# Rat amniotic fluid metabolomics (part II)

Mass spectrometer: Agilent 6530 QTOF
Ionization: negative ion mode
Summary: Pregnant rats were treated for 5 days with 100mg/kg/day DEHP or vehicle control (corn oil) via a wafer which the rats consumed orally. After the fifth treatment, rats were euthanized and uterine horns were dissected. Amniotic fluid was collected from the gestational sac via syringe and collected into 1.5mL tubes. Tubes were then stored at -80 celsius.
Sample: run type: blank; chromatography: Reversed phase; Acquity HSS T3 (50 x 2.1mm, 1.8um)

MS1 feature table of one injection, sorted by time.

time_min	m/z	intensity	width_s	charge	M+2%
23.18	379.262	1.8e3	4	-	-
23.18	487.228	1.4e3	4	-	-
23.19	412.192	5.7e3	5	-	-
23.19	481.211	3.9e3	6	-	-
23.19	834.549	3.0e3	4	1	-
23.19	543.176	1.6e3	5	-	-
23.20	397.333	7.7e3	3	1	-
23.20	456.219	7.3e3	5	1	-
23.20	431.195	5.8e3	5	1	43
23.22	808.528	5.6e3	4	1	39
23.22	577.374	4.0e3	4	1	-
23.22	886.547	4.0e3	4	-	-
23.22	904.504	2.0e3	3	1	-
23.22	690.413	1.9e3	11	-	-
23.22	948.515	1.7e3	3	-	-
23.22	709.184	1.6e3	4	1	-
23.22	743.203	1.5e3	2	-	-
23.23	615.203	7.2e3	3	-	-
23.23	297.125	6.1e3	3	1	-
23.23	605.240	4.1e3	4	1	-
23.23	517.389	3.8e3	4	-	-
23.23	617.207	3.1e3	4	1	-
23.23	603.225	2.9e3	4	1	-
23.23	599.292	2.5e3	4	1	-
23.23	253.135	2.4e3	4	-	-
23.23	327.138	1.8e3	4	-	-
23.23	579.226	1.7e3	4	-	-
23.23	679.252	1.6e3	3	-	-
23.23	657.255	1.6e3	4	1	-
23.23	389.173	1.4e3	3	-	-
23.24	372.305	3.7e3	4	1	34
23.24	101.024	2.4e3	6	-	-
23.24	629.267	1.5e3	2	-	-
23.24	345.258	3.6e3	3	1	-
23.24	409.205	2.6e3	3	-	-
23.25	359.296	5.1e3	3	1	-
23.25	377.269	3.4e3	4	1	-
23.25	457.213	3.4e3	4	1	52
23.25	321.221	2.2e3	11	-	-
23.25	439.237	2.2e3	3	-	-
23.25	447.184	2.2e3	4	-	-
23.25	438.210	2.0e3	2	-	-
23.26	691.502	9.0e3	3	1	18
23.26	453.394	5.4e3	5	1	-
23.26	523.434	3.5e3	5	1	-
23.26	482.235	3.5e3	3	1	-
23.26	449.184	1.6e3	4	-	-
23.27	477.394	6.1e3	12	1	-
23.27	411.384	4.4e3	3	-	-
23.27	856.526	2.4e3	5	1	-
23.27	423.238	2.2e3	2	-	-
23.27	681.469	2.2e3	3	1	-
23.27	934.542	1.9e3	5	1	-
23.27	409.368	1.8e3	5	-	-
23.27	833.531	1.6e3	6	-	-
23.27	621.511	1.5e3	3	1	-
23.27	525.399	1.5e3	10	1	-
23.28	867.557	6.3e3	6	-	-
23.28	515.410	3.6e3	4	1	-
23.28	379.269	2.0e3	21	1	70
23.28	589.453	1.8e3	10	-	-
23.28	379.156	1.5e3	20	-	-
23.28	567.460	1.4e3	5	1	-
23.29	624.423	1.9e3	5	-	-
23.29	435.349	5.5e3	5	1	-
23.29	845.573	5.1e3	9	-	-
23.29	832.529	2.7e3	6	-	-
23.30	858.545	3.6e3	11	-	-
23.30	634.443	1.9e3	3	-	-
23.33	119.908	3.0e3	24	-	-
23.33	860.560	1.7e3	10	1	-
23.34	163.898	3.7e3	23	-	-
23.34	910.545	2.8e3	12	1	-
23.34	425.399	2.3e3	4	1	-
23.34	936.554	1.5e3	12	-	-
23.34	165.896	1.5e3	15	-	-
23.34	707.488	3.0e3	4	1	40
23.34	785.505	2.6e3	4	1	-
23.34	859.546	1.6e3	9	-	-
23.36	868.567	1.0e4	7	1	27
23.36	878.583	5.9e3	3	1	16
23.36	659.394	2.1e3	5	1	-
23.36	964.526	1.6e3	3	1	-
23.37	335.295	5.5e3	3	1	-
23.37	763.552	3.2e3	4	1	-
23.37	565.448	2.5e3	5	1	-
23.37	411.346	2.2e3	3	-	-
23.37	912.555	2.1e3	10	-	-
23.37	833.542	1.5e3	6	-	-
23.38	549.452	9.3e3	13	1	-
23.38	297.280	7.7e3	4	1	-
23.38	579.497	4.5e3	14	1	-
23.38	279.233	2.4e3	28	-	-
23.38	762.509	1.8e3	5	-	-
23.39	385.310	1.8e3	3	-	-
23.39	846.576	1.7e3	8	-	-
23.39	555.461	4.2e3	8	1	-
23.39	479.409	3.6e3	8	1	-
23.40	583.377	7.2e3	3	-	-
23.40	529.426	5.7e3	14	1	-
23.40	551.460	3.9e3	5	1	23
23.40	594.411	3.5e3	3	-	-
23.40	585.377	3.2e3	3	1	-
23.40	248.962	1.7e3	15	-	-
23.40	676.403	1.6e3	13	-	-
23.40	665.437	1.4e3	7	-	-
23.41	677.403	1.9e3	18	1	-
23.41	171.138	1.6e3	22	-	-
23.42	705.518	6.3e3	3	1	-
23.42	293.179	2.2e3	28	-	-
23.42	587.414	1.7e3	5	1	-
23.42	138.896	1.5e3	11	-	-
23.44	735.527	1.9e3	4	-	-
23.44	579.393	1.5e3	4	-	-
23.44	904.600	5.6e3	3	1	22
23.44	894.573	4.6e3	5	1	52
23.44	433.368	2.8e3	4	1	-
23.44	673.393	2.7e3	4	1	-
23.44	561.381	2.7e3	3	1	-
23.44	990.541	1.7e3	4	1	34
23.45	743.533	1.8e3	7	-	-
23.46	597.454	3.7e3	10	1	-
23.46	828.573	1.6e3	10	-	-
23.47	627.405	5.3e3	3	1	-
23.47	637.432	4.5e3	4	-	-
23.47	310.931	1.9e3	21	-	-
23.49	716.527	1.7e3	3	-	-
23.49	593.478	2.3e3	22	-	-
23.49	595.487	2.2e3	8	-	-
23.49	802.480	2.0e3	3	1	-
23.49	706.504	2.0e3	3	1	40
23.50	862.581	4.3e3	3	1	-
23.50	505.426	3.9e3	10	-	-
23.50	591.464	2.8e3	9	-	-
23.52	761.545	3.0e3	4	1	-
23.52	892.594	1.6e3	3	1	-
23.53	555.442	6.3e3	11	1	-
23.53	731.534	3.9e3	4	1	22
23.53	506.429	1.9e3	9	-	-
23.53	610.444	1.7e3	4	-	-
23.53	461.364	1.7e3	4	-	-
23.54	437.364	6.5e3	4	1	-
23.54	836.558	4.6e3	4	1	52
23.54	914.576	4.3e3	4	1	20
23.54	497.341	4.2e3	3	1	-
23.54	976.542	1.9e3	3	1	-
23.54	982.562	1.8e3	3	1	-
23.54	182.899	1.7e3	17	-	-
23.54	255.233	9.4e3	22	-	-
23.54	242.943	4.8e3	45	-	-
23.54	481.331	2.5e3	28	-	-
23.54	227.201	2.3e3	20	-	-
23.55	854.590	1.6e3	9	1	-
23.57	667.470	5.1e3	4	1	44
23.57	894.586	3.9e3	7	1	-
23.57	636.460	2.6e3	4	-	-
23.57	425.364	2.2e3	3	-	-
23.58	677.498	4.0e3	5	1	-
23.58	552.468	2.0e3	7	-	-
23.59	732.522	3.1e3	3	1	-
23.59	607.423	3.1e3	4	-	-
23.59	391.288	2.2e3	45	-	-
23.59	619.418	2.0e3	3	1	-
23.59	484.251	5.8e3	3	1	-
23.59	742.547	5.4e3	3	1	-
23.59	379.276	4.1e3	4	1	-
23.59	459.226	3.9e3	3	1	34
23.59	440.224	2.5e3	3	-	-
23.59	791.470	2.1e3	5	-	-
23.59	923.500	1.8e3	5	-	-
23.59	194.924	1.7e3	33	-	-
23.60	849.494	8.7e3	5	1	-
23.60	805.482	6.2e3	4	-	-
23.60	855.512	6.0e3	5	1	17
23.60	777.494	4.4e3	5	1	45
23.60	806.496	3.9e3	4	1	-
23.60	764.529	2.5e3	7	1	-
23.60	985.468	2.3e3	5	1	24
23.60	659.506	2.0e3	3	1	-
23.60	782.534	1.8e3	5	1	-
23.60	845.483	1.8e3	4	-	-
23.60	839.468	1.6e3	4	-	-
23.61	917.481	4.9e3	5	1	18
23.63	531.441	3.8e3	15	-	-
23.63	387.327	2.5e3	3	-	-
23.63	938.574	1.5e3	9	1	-
23.63	796.516	1.4e3	5	1	-
23.64	256.236	1.7e3	27	-	-
23.64	148.932	1.7e3	27	-	-
23.64	481.423	1.6e3	9	1	-
23.64	138.895	2.0e3	5	-	-
23.64	207.923	1.8e3	6	-	-
23.64	886.577	1.5e3	9	1	-
23.64	772.517	1.4e3	5	1	-
23.65	481.329	2.2e3	5	1	-
23.65	652.456	1.9e3	3	-	-
23.65	597.447	1.6e3	4	-	-
23.66	872.601	5.5e3	4	1	-
23.66	722.507	4.7e3	3	1	14
23.66	304.913	2.0e3	5	-	-
